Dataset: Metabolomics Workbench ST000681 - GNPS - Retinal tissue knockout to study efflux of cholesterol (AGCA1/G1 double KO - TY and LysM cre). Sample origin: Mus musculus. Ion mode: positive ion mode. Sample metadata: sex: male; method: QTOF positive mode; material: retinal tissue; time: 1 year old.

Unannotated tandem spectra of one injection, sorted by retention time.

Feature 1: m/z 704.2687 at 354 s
184.0736[93] 185.0769[17] 341.3065[12] 627.5374[100]

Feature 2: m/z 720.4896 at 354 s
184.0730[45] 385.2770[4] 627.5425[9] 704.5806[90] 718.5420[100] 720.4986[28]

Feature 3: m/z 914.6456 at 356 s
184.0742[28] 856.5887[12] 906.6060[100]

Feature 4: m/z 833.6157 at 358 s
184.0728[100] 185.0770[12] 362.2460[4] 385.2745[9] 605.4977[5] 732.5530[47] 733.5607[6] 746.5125[57] 830.9319[4]

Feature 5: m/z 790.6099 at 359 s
184.0732[23] 339.2908[7] 369.3515[12] 404.3879[6] 605.5353[8] 623.5046[87] 649.5139[8] 732.5541[100] 754.5394[23] 764.5384[85] 790.6027[32]

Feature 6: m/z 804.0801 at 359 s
184.0719[4] 603.5356[100] 623.5079[11] 732.5504[40] 734.5663[10] 764.5403[13] 775.5505[6] 790.5493[4] 790.5962[7] 792.5780[15]

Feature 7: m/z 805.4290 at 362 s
184.0730[39] 705.5936[4] 729.5941[100]

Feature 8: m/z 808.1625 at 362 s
124.9994[5] 184.0727[100] 185.0753[30] 186.0771[11] 806.0027[5] 806.5737[6]

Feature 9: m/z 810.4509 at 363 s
184.0731[89] 185.0761[36] 186.0775[28] 187.0800[5] 625.5202[13] 807.5668[20] 808.5809[100]

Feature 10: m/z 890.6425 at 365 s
184.0731[23] 832.5864[100] 890.6401[14]

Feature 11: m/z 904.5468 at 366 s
184.0728[8] 627.5366[8] 832.5889[100] 890.6348[18] 904.5518[11]

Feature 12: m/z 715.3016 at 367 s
252.2716[4] 264.2695[55] 282.2815[6] 502.5009[13] 504.5155[4] 520.5068[59] 538.5197[9] 681.4724[74] 682.5626[100] 683.4858[6] 698.5042[24] 700.5745[37]
